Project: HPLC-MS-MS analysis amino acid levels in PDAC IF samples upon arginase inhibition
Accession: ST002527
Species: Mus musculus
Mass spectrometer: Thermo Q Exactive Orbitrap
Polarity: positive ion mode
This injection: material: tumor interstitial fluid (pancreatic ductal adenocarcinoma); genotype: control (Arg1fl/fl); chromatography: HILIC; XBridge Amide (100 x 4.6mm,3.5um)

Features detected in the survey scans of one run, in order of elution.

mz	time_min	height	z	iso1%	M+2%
189.978	9.24	8.1e4	-	-	-
424.965	9.24	7.5e4	-	-	-
322.874	9.24	6.6e4	-	-	-
193.998	9.26	2.6e5	-	-	-
138.933	9.26	2.2e5	-	-	-
176.884	9.26	1.3e5	-	-	-
410.794	9.26	7.5e4	-	-	-
289.959	9.26	7.4e4	-	-	-
139.087	9.29	1.2e5	-	-	-
197.996	9.29	9.5e4	-	-	-
84.911	9.31	5.2e5	-	-	-
138.934	9.31	2.0e5	-	-	-
276.908	9.31	1.9e5	-	-	-
390.852	9.31	1.9e5	-	-	-
463.082	9.31	1.9e5	-	-	-
488.830	9.31	1.6e5	-	-	-
392.821	9.31	1.3e5	-	-	-
454.832	9.31	1.1e5	-	-	-
444.909	9.31	9.5e4	-	-	-
320.915	9.33	7.6e5	-	-	-
196.868	9.33	5.6e5	-	-	-
356.855	9.33	4.8e5	-	-	-
400.881	9.33	4.3e5	-	-	-
346.930	9.33	4.3e5	-	-	-
418.892	9.33	4.0e5	-	-	-
136.931	9.33	3.8e5	-	-	-
335.073	9.33	3.8e5	-	-	-
294.873	9.33	3.2e5	-	-	-
304.902	9.33	3.0e5	-	-	-
410.985	9.33	2.8e5	-	-	-
120.972	9.33	2.6e5	-	-	-
294.845	9.33	2.5e5	-	-	-
318.899	9.33	2.4e5	-	-	-
158.912	9.33	2.4e5	-	-	-
373.029	9.33	2.2e5	-	-	-
136.995	9.33	2.2e5	-	-	-
86.909	9.33	2.0e5	-	-	-
98.000	9.33	1.8e5	-	-	-
165.988	9.33	1.8e5	-	-	-
270.915	9.33	1.6e5	-	-	-
278.872	9.33	1.4e5	-	-	-
358.853	9.33	1.4e5	-	-	-
247.970	9.33	1.2e5	-	-	-
225.026	9.33	1.2e5	-	-	-
392.850	9.33	1.2e5	-	-	-
184.886	9.33	1.2e5	-	-	-
79.229	9.33	1.1e5	-	-	-
121.916	9.33	1.0e5	-	-	-
216.014	9.33	9.6e4	-	-	-
268.899	9.33	9.3e4	-	-	-
402.879	9.33	8.8e4	-	-	-
204.927	9.36	8.7e5	-	-	-
340.881	9.36	7.3e5	-	-	-
292.875	9.36	5.9e5	-	-	-
162.899	9.36	4.6e5	-	-	-
248.954	9.36	4.3e5	-	-	-
136.921	9.36	3.7e5	-	-	-
395.011	9.36	2.7e5	-	-	-
482.885	9.36	2.6e5	-	-	-
374.878	9.36	2.5e5	-	-	-
288.929	9.36	2.4e5	-	-	-
180.894	9.36	2.3e5	-	-	-
438.857	9.36	2.2e5	-	-	-
98.919	9.36	1.9e5	-	-	-
260.934	9.36	1.8e5	-	-	-
456.881	9.36	1.8e5	-	-	-
357.055	9.36	1.6e5	-	-	-
342.879	9.36	1.6e5	-	-	-
472.856	9.36	1.6e5	-	-	-
290.964	9.36	1.4e5	-	-	-
194.899	9.36	1.3e5	-	-	-
120.950	9.36	1.2e5	-	-	-
278.955	9.36	1.1e5	-	-	-
376.876	9.36	1.1e5	-	-	-
178.059	9.36	1.1e5	-	-	-
206.926	9.36	1.0e5	-	-	-
277.103	9.36	9.7e4	-	-	-
194.966	9.36	8.9e4	-	-	-
386.905	9.36	8.3e4	-	-	-
230.943	9.36	6.7e4	-	-	-
78.956	9.38	8.4e5	-	-	-
276.901	9.38	7.9e5	-	-	-
96.922	9.38	6.1e5	-	-	-
384.907	9.38	4.9e5	-	-	-
222.939	9.38	4.5e5	-	-	-
202.957	9.38	4.5e5	-	-	-
106.950	9.38	4.1e5	-	-	-
422.884	9.38	4.0e5	-	-	-
402.918	9.38	3.7e5	-	-	-
302.926	9.38	3.1e5	-	-	-
466.910	9.38	3.1e5	-	-	-
278.899	9.38	2.9e5	-	-	-
326.905	9.38	1.8e5	-	-	-
484.922	9.38	1.7e5	-	-	-
176.008	9.38	1.6e5	-	-	-
428.933	9.38	1.5e5	-	-	-
329.972	9.38	1.4e5	-	-	-
386.944	9.38	1.2e5	-	-	-
360.958	9.38	1.0e5	-	-	-
376.932	9.38	9.3e4	-	-	-
